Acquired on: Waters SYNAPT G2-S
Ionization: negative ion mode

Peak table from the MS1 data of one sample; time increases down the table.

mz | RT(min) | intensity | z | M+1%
282.988 | 1.87 | 2.3e3 | - | -
366.121 | 1.87 | 1.9e3 | - | -
305.086 | 1.87 | 1.6e3 | - | -
209.048 | 1.87 | 1.5e3 | - | -
231.087 | 1.87 | 1.3e3 | - | -
272.022 | 1.87 | 1.2e3 | - | -
328.066 | 1.88 | 5.5e3 | - | -
214.965 | 1.88 | 4.6e3 | - | -
266.066 | 1.88 | 4.5e3 | - | -
332.044 | 1.88 | 4.3e3 | - | -
108.021 | 1.88 | 3.1e3 | - | -
274.985 | 1.88 | 6.2e2 | - | -
303.017 | 1.90 | 3.5e3 | - | -
283.986 | 1.90 | 3.3e3 | - | -
278.069 | 1.90 | 3.2e3 | - | -
149.025 | 1.90 | 2.1e3 | - | -
248.970 | 1.90 | 1.3e3 | - | -
225.076 | 1.90 | 9.2e2 | - | -
407.063 | 1.92 | 5.3e3 | - | -
202.018 | 1.92 | 2.7e3 | - | -
227.103 | 1.92 | 2.4e3 | - | -
216.087 | 1.92 | 2.1e3 | - | -
226.018 | 1.92 | 1.9e3 | - | -
124.007 | 1.92 | 1.7e3 | - | -
294.100 | 1.92 | 1.6e3 | - | -
682.107 | 1.92 | 1.5e3 | - | -
450.104 | 1.92 | 1.1e3 | - | -
321.063 | 1.92 | 9.8e2 | - | -
529.061 | 1.92 | 8.2e2 | - | -
252.979 | 1.92 | 7.7e2 | - | -
334.096 | 1.92 | 6.7e2 | - | -
275.022 | 1.93 | 4.8e3 | - | -
206.046 | 1.93 | 4.3e3 | - | -
415.085 | 1.93 | 3.5e3 | - | -
280.084 | 1.93 | 3.1e3 | - | -
233.988 | 1.93 | 2.9e3 | - | -
325.095 | 1.93 | 2.4e3 | - | -
347.132 | 1.93 | 1.6e3 | - | -
421.042 | 1.93 | 1.4e3 | - | -
423.022 | 1.93 | 1.3e3 | - | -
377.016 | 1.93 | 1.3e3 | - | -
423.057 | 1.93 | 1.2e3 | - | -
202.108 | 1.93 | 1.0e3 | - | -
316.049 | 1.93 | 9.3e2 | - | -
147.031 | 1.93 | 8.2e2 | - | -
296.059 | 1.93 | 7.7e2 | - | -
388.034 | 1.93 | 6.3e2 | - | -
428.040 | 1.93 | 5.6e2 | - | -
523.092 | 1.93 | 5.5e2 | - | -
162.056 | 1.95 | 5.3e3 | - | -
284.124 | 1.95 | 2.8e3 | - | -
491.102 | 1.95 | 1.8e3 | - | -
234.078 | 1.95 | 1.8e3 | - | -
410.147 | 1.95 | 7.1e2 | - | -
331.097 | 1.95 | 5.2e2 | - | -
284.025 | 1.97 | 3.9e3 | - | -
264.090 | 1.97 | 3.4e3 | - | -
609.141 | 1.97 | 3.2e3 | - | -
249.006 | 1.97 | 2.6e3 | - | -
309.008 | 1.97 | 2.3e3 | - | -
339.064 | 1.97 | 2.1e3 | - | -
108.022 | 1.97 | 2.0e3 | - | -
429.047 | 1.97 | 1.8e3 | - | -
380.092 | 1.97 | 8.9e2 | - | -
403.159 | 1.97 | 5.9e2 | - | -
593.146 | 1.99 | 4.6e3 | - | -
218.996 | 1.99 | 3.4e3 | - | -
471.158 | 1.99 | 2.0e3 | - | -
382.056 | 1.99 | 1.6e3 | - | -
417.098 | 1.99 | 1.2e3 | - | -
302.068 | 1.99 | 1.1e3 | - | -
311.075 | 1.99 | 8.6e2 | - | -
335.133 | 2.00 | 5.5e3 | - | -
244.976 | 2.00 | 4.9e3 | - | -
148.040 | 2.00 | 4.6e3 | - | -
300.017 | 2.00 | 3.7e3 | - | -
149.026 | 2.00 | 2.8e3 | - | -
193.035 | 2.00 | 2.3e3 | - | -
197.045 | 2.00 | 2.1e3 | - | -
165.019 | 2.00 | 2.1e3 | - | -
543.041 | 2.00 | 1.9e3 | - | -
419.189 | 2.00 | 1.8e3 | - | -
276.090 | 2.00 | 1.5e3 | - | -
348.111 | 2.00 | 1.2e3 | - | -
392.136 | 2.00 | 1.0e3 | - | -
215.092 | 2.00 | 7.9e2 | - | -
219.123 | 2.00 | 6.7e2 | - | -
715.222 | 2.00 | 6.4e2 | - | -
262.074 | 2.00 | 5.6e2 | - | -
325.139 | 2.00 | 3.9e2 | - | -
355.065 | 2.02 | 5.2e3 | - | -
215.997 | 2.02 | 4.5e3 | - | -
203.002 | 2.02 | 3.0e3 | - | -
234.973 | 2.02 | 2.9e3 | - | -
429.101 | 2.02 | 2.6e3 | - | -
200.986 | 2.02 | 2.5e3 | - | -
191.019 | 2.02 | 2.4e3 | - | -
417.173 | 2.02 | 2.4e3 | 1 | 39
531.077 | 2.02 | 2.3e3 | - | -
343.102 | 2.02 | 2.1e3 | - | -
121.029 | 2.02 | 1.8e3 | - | -
413.143 | 2.02 | 1.7e3 | - | -
355.103 | 2.02 | 1.6e3 | - | -
337.148 | 2.02 | 1.5e3 | - | -
377.143 | 2.02 | 1.5e3 | - | -
288.091 | 2.02 | 1.2e3 | - | -
209.030 | 2.02 | 1.1e3 | - | -
295.129 | 2.02 | 8.5e2 | - | -
695.124 | 2.02 | 6.7e2 | - | -
376.141 | 2.02 | 6.3e2 | - | -
371.132 | 2.02 | 5.6e2 | - | -
340.067 | 2.02 | 4.9e2 | - | -
129.019 | 2.02 | 3.5e2 | - | -
222.077 | 2.05 | 2.9e3 | - | -
252.087 | 2.05 | 1.5e3 | - | -
431.152 | 2.05 | 1.2e3 | - | -
161.024 | 2.05 | 1.1e3 | - | -
445.074 | 2.05 | 1.1e3 | - | -
379.157 | 2.05 | 9.8e2 | - | -
133.029 | 2.07 | 5.2e3 | - | -
229.017 | 2.07 | 4.4e3 | - | -
329.086 | 2.07 | 2.8e3 | - | -
457.179 | 2.07 | 2.6e3 | 1 | 25
307.084 | 2.07 | 2.5e3 | - | -
190.054 | 2.07 | 2.1e3 | - | -
338.126 | 2.07 | 1.0e3 | - | -
149.061 | 2.08 | 3.6e3 | - | -
511.051 | 2.08 | 3.0e3 | - | -
195.066 | 2.08 | 2.8e3 | - | -
269.044 | 2.08 | 2.3e3 | - | -
365.143 | 2.08 | 2.1e3 | - | -
290.034 | 2.08 | 1.4e3 | - | -
256.975 | 2.08 | 1.3e3 | - | -
375.032 | 2.08 | 7.6e2 | - | -
103.004 | 2.08 | 6.1e2 | - | -
609.140 | 2.10 | 4.9e3 | - | -
387.127 | 2.10 | 3.7e3 | - | -
191.035 | 2.10 | 3.1e3 | - | -
389.180 | 2.10 | 3.0e3 | - | -
623.118 | 2.10 | 2.9e3 | - | -
290.069 | 2.10 | 2.0e3 | - | -
289.001 | 2.10 | 1.9e3 | - | -
253.071 | 2.10 | 1.8e3 | - | -
244.028 | 2.10 | 1.8e3 | - | -
291.017 | 2.10 | 1.6e3 | - | -
770.185 | 2.10 | 1.3e3 | - | -
321.117 | 2.10 | 1.1e3 | - | -
291.053 | 2.10 | 8.8e2 | - | -
349.000 | 2.10 | 8.2e2 | - | -
504.061 | 2.10 | 7.8e2 | - | -
159.032 | 2.10 | 6.6e2 | - | -
450.139 | 2.10 | 6.2e2 | - | -
419.021 | 2.10 | 5.8e2 | - | -
347.080 | 2.10 | 5.2e2 | - | -
383.096 | 2.12 | 4.2e3 | - | -
327.071 | 2.12 | 2.7e3 | - | -
264.984 | 2.12 | 1.8e3 | - | -
332.079 | 2.12 | 1.7e3 | - | -
429.137 | 2.12 | 1.7e3 | - | -
365.017 | 2.12 | 1.6e3 | - | -
258.134 | 2.12 | 1.2e3 | - | -
189.113 | 2.12 | 1.2e3 | - | -
218.012 | 2.12 | 1.2e3 | - | -
318.064 | 2.12 | 9.2e2 | - | -
153.019 | 2.14 | 5.6e3 | - | -
395.027 | 2.14 | 4.2e3 | - | -
315.017 | 2.14 | 4.1e3 | - | -
266.993 | 2.14 | 3.5e3 | - | -
167.035 | 2.14 | 2.6e3 | - | -
633.181 | 2.14 | 1.9e3 | - | -
594.145 | 2.14 | 1.8e3 | - | -
274.985 | 2.14 | 1.7e3 | - | -
123.045 | 2.14 | 1.5e3 | - | -
601.082 | 2.14 | 8.5e2 | - | -
147.046 | 2.14 | 7.3e2 | - | -
495.973 | 2.15 | 3.9e3 | - | -
263.004 | 2.15 | 3.2e3 | - | -
137.061 | 2.15 | 3.0e3 | - | -
527.044 | 2.15 | 3.0e3 | - | -
317.032 | 2.15 | 1.9e3 | - | -
720.149 | 2.15 | 1.2e3 | - | -
735.172 | 2.15 | 1.2e3 | - | -
299.022 | 2.15 | 1.1e3 | - | -
181.050 | 2.17 | 5.0e3 | - | -
462.965 | 2.17 | 4.2e3 | - | -
646.118 | 2.17 | 3.7e3 | - | -
405.210 | 2.17 | 2.8e3 | - | -
220.062 | 2.17 | 2.3e3 | - | -
687.137 | 2.17 | 1.8e3 | - | -
212.383 | 2.17 | 1.4e3 | - | -
334.096 | 2.17 | 1.1e3 | - | -
212.459 | 2.17 | 9.3e2 | - | -
120.045 | 2.17 | 9.1e2 | - | -
335.116 | 2.17 | 8.5e2 | - | -
281.113 | 2.19 | 5.0e3 | - | -
375.129 | 2.19 | 3.3e3 | - | -
457.178 | 2.19 | 2.9e3 | - | -
425.009 | 2.19 | 2.9e3 | - | -
467.119 | 2.19 | 2.8e3 | - | -
278.106 | 2.19 | 2.1e3 | - | -
212.409 | 2.19 | 1.7e3 | - | -
357.118 | 2.19 | 1.4e3 | - | -
212.468 | 2.19 | 1.3e3 | - | -
197.986 | 2.19 | 5.5e2 | - | -
270.007 | 2.20 | 5.0e3 | - | -
159.066 | 2.20 | 4.3e3 | - | -
230.103 | 2.20 | 3.6e3 | - | -
278.999 | 2.20 | 3.4e3 | - | -
378.157 | 2.20 | 2.7e3 | - | -
396.128 | 2.20 | 2.1e3 | - | -
385.112 | 2.20 | 1.9e3 | - | -
226.018 | 2.20 | 1.7e3 | - | -
617.162 | 2.20 | 1.3e3 | - | -
172.098 | 2.20 | 7.0e2 | - | -
307.084 | 2.23 | 5.1e3 | - | -
521.104 | 2.23 | 3.4e3 | - | -
188.093 | 2.23 | 2.7e3 | - | -
336.111 | 2.23 | 1.9e3 | - | -
563.136 | 2.23 | 1.7e3 | - | -
435.138 | 2.23 | 1.7e3 | - | -
662.112 | 2.23 | 1.4e3 | - | -
371.096 | 2.23 | 1.2e3 | - | -
199.007 | 2.23 | 5.6e2 | - | -
377.143 | 2.25 | 3.3e3 | 1 | 23
403.159 | 2.25 | 3.0e3 | 1 | 16
350.127 | 2.25 | 1.6e3 | - | -
333.117 | 2.25 | 1.4e3 | - | -
636.145 | 2.25 | 1.4e3 | - | -
345.117 | 2.25 | 1.2e3 | - | -
331.951 | 2.25 | 1.0e3 | - | -
327.107 | 2.27 | 4.4e3 | - | -
513.067 | 2.27 | 2.3e3 | - | -
190.051 | 2.27 | 1.8e3 | - | -
322.132 | 2.27 | 1.8e3 | - | -
334.131 | 2.27 | 1.7e3 | - | -
543.040 | 2.27 | 1.6e3 | - | -
376.140 | 2.27 | 1.4e3 | - | -
214.108 | 2.27 | 1.3e3 | - | -
306.137 | 2.27 | 1.1e3 | - | -
289.002 | 2.27 | 1.1e3 | - | -
277.001 | 2.27 | 8.4e2 | - | -
157.014 | 2.27 | 7.7e2 | - | -
283.129 | 2.27 | 5.5e2 | - | -
209.045 | 2.27 | 4.7e2 | - | -
144.046 | 2.27 | 4.7e2 | - | -
336.071 | 2.27 | 4.1e2 | - | -
335.131 | 2.28 | 2.8e3 | - | -
239.057 | 2.28 | 2.4e3 | - | -
413.088 | 2.28 | 2.4e3 | - | -
309.105 | 2.28 | 2.2e3 | - | -
343.101 | 2.28 | 2.0e3 | - | -
320.116 | 2.28 | 1.7e3 | - | -
223.063 | 2.28 | 1.7e3 | - | -
566.244 | 2.28 | 1.6e3 | - | -
191.019 | 2.28 | 1.6e3 | - | -
297.061 | 2.28 | 1.6e3 | - | -
469.077 | 2.28 | 1.5e3 | - | -
357.078 | 2.28 | 1.4e3 | - | -
348.109 | 2.28 | 1.4e3 | - | -
380.060 | 2.28 | 1.3e3 | - | -
367.105 | 2.28 | 1.2e3 | - | -
124.040 | 2.28 | 1.2e3 | - | -
394.113 | 2.28 | 1.2e3 | - | -
300.055 | 2.28 | 1.2e3 | - | -
361.149 | 2.28 | 1.2e3 | - | -
482.167 | 2.28 | 1.1e3 | - | -
568.109 | 2.28 | 1.1e3 | - | -
433.169 | 2.28 | 1.0e3 | - | -
345.153 | 2.28 | 9.2e2 | - | -
111.009 | 2.28 | 8.2e2 | - | -
288.090 | 2.28 | 7.5e2 | - | -
331.134 | 2.28 | 4.8e2 | - | -
211.060 | 2.30 | 3.3e3 | - | -
445.074 | 2.30 | 3.1e3 | - | -
321.154 | 2.30 | 2.8e3 | - | -
351.017 | 2.30 | 2.2e3 | - | -
375.081 | 2.30 | 1.8e3 | - | -
383.097 | 2.30 | 1.5e3 | - | -
383.041 | 2.30 | 1.4e3 | - | -
489.122 | 2.30 | 1.0e3 | - | -
420.179 | 2.30 | 8.4e2 | - | -
123.045 | 2.30 | 7.4e2 | - | -
264.090 | 2.30 | 6.8e2 | - | -
318.100 | 2.32 | 5.2e3 | - | -
263.022 | 2.32 | 4.5e3 | - | -
294.101 | 2.32 | 4.5e3 | - | -
405.211 | 2.32 | 4.3e3 | - | -
167.035 | 2.32 | 4.2e3 | - | -
207.066 | 2.32 | 3.6e3 | - | -
248.096 | 2.32 | 3.2e3 | - | -
639.224 | 2.32 | 2.9e3 | - | -
378.157 | 2.32 | 2.7e3 | 1 | 20
163.076 | 2.32 | 1.6e3 | - | -
541.026 | 2.32 | 1.3e3 | - | -
362.126 | 2.32 | 1.0e3 | - | -
209.083 | 2.32 | 1.0e3 | - | -
242.102 | 2.32 | 9.9e2 | - | -
260.114 | 2.32 | 9.7e2 | - | -
227.128 | 2.32 | 9.5e2 | - | -
528.050 | 2.32 | 7.7e2 | - | -
129.019 | 2.32 | 6.7e2 | - | -
103.003 | 2.32 | 6.5e2 | - | -
427.068 | 2.34 | 5.1e3 | - | -
355.138 | 2.34 | 2.2e3 | - | -
329.087 | 2.34 | 1.7e3 | - | -
237.080 | 2.34 | 1.2e3 | - | -
304.121 | 2.34 | 1.0e3 | - | -
229.102 | 2.34 | 8.7e2 | - | -
330.065 | 2.35 | 4.8e3 | - | -
376.142 | 2.35 | 4.5e3 | - | -
449.106 | 2.35 | 4.3e3 | - | -
549.250 | 2.35 | 2.8e3 | - | -
153.019 | 2.35 | 2.1e3 | - | -
337.149 | 2.35 | 1.9e3 | - | -
847.260 | 2.35 | 1.9e3 | - | -
397.112 | 2.35 | 1.5e3 | - | -
369.114 | 2.35 | 1.4e3 | - | -
192.066 | 2.35 | 1.4e3 | - | -
377.179 | 2.35 | 1.2e3 | - | -
169.014 | 2.35 | 7.3e2 | - | -
300.134 | 2.35 | 4.7e2 | - | -
290.106 | 2.37 | 3.2e3 | - | -
261.043 | 2.37 | 2.8e3 | - | -
352.142 | 2.37 | 2.5e3 | - | -
147.045 | 2.37 | 2.4e3 | - | -
399.037 | 2.37 | 2.3e3 | - | -
609.142 | 2.37 | 2.2e3 | - | -
239.070 | 2.37 | 2.2e3 | - | -
167.071 | 2.37 | 1.7e3 | - | -
497.126 | 2.37 | 9.1e2 | - | -
365.180 | 2.37 | 9.1e2 | - | -
375.164 | 2.37 | 8.9e2 | - | -
249.008 | 2.37 | 5.3e2 | - | -
181.087 | 2.37 | 4.9e2 | - | -
128.036 | 2.37 | 4.3e2 | - | -
169.087 | 2.39 | 2.0e3 | - | -
598.120 | 2.39 | 1.7e3 | - | -
419.189 | 2.39 | 1.5e3 | - | -
292.120 | 2.39 | 8.0e2 | - | -
446.991 | 2.42 | 4.4e3 | 1 | 17
595.126 | 2.42 | 3.9e3 | 1 | 29
160.040 | 2.42 | 3.7e3 | - | -
480.001 | 2.42 | 2.6e3 | 1 | 19
306.100 | 2.42 | 1.8e3 | - | -
266.994 | 2.42 | 1.5e3 | - | -
162.023 | 2.42 | 1.1e3 | - | -
285.133 | 2.42 | 9.7e2 | - | -
351.129 | 2.42 | 9.2e2 | - | -
374.126 | 2.42 | 8.9e2 | - | -
511.050 | 2.42 | 7.5e2 | - | -
495.975 | 2.42 | 7.2e2 | - | -
425.054 | 2.42 | 5.9e2 | - | -
272.150 | 2.42 | 3.2e2 | - | -
367.012 | 2.43 | 4.7e3 | - | -
628.166 | 2.43 | 2.3e3 | - | -
287.055 | 2.43 | 2.1e3 | - | -
252.089 | 2.43 | 2.0e3 | - | -
258.134 | 2.43 | 1.8e3 | - | -
331.950 | 2.43 | 1.5e3 | - | -
462.965 | 2.43 | 1.1e3 | - | -
348.135 | 2.43 | 7.2e2 | - | -
640.183 | 2.43 | 6.9e2 | - | -
261.132 | 2.43 | 4.6e2 | - | -
565.115 | 2.45 | 3.1e3 | - | -
257.012 | 2.45 | 2.8e3 | - | -
467.030 | 2.45 | 2.2e3 | - | -
203.129 | 2.45 | 2.2e3 | - | -
177.056 | 2.45 | 1.8e3 | - | -
199.098 | 2.45 | 7.7e2 | - | -
463.084 | 2.45 | 7.2e2 | - | -
259.117 | 2.45 | 5.7e2 | - | -
229.108 | 2.45 | 3.8e2 | - | -
468.189 | 2.45 | 3.3e2 | - | -
460.158 | 2.45 | 3.3e2 | - | -
212.093 | 2.47 | 3.3e3 | - | -
171.103 | 2.47 | 2.3e3 | - | -
276.090 | 2.47 | 1.9e3 | - | -
361.113 | 2.47 | 1.2e3 | - | -
333.154 | 2.47 | 1.0e3 | - | -
137.024 | 2.47 | 9.0e2 | - | -
403.123 | 2.47 | 8.9e2 | - | -
364.961 | 2.47 | 7.0e2 | - | -
321.043 | 2.47 | 4.1e2 | - | -
139.040 | 2.48 | 2.6e3 | - | -
513.103 | 2.48 | 2.3e3 | 1 | 22
497.073 | 2.48 | 2.1e3 | 1 | 30
389.143 | 2.48 | 1.3e3 | - | -
431.190 | 2.48 | 1.3e3 | - | -
242.103 | 2.48 | 9.5e2 | - | -
233.971 | 2.48 | 9.1e2 | - | -
408.089 | 2.48 | 6.1e2 | - | -
512.084 | 2.48 | 5.7e2 | - | -
211.098 | 2.48 | 5.3e2 | - | -
404.169 | 2.48 | 4.0e2 | - | -
182.082 | 2.48 | 3.6e2 | - | -
515.166 | 2.48 | 3.0e2 | - | -
217.108 | 2.50 | 4.0e3 | 1 | 13
336.071 | 2.50 | 3.7e3 | - | -
691.113 | 2.50 | 2.9e3 | 1 | 39
240.124 | 2.50 | 2.6e3 | - | -
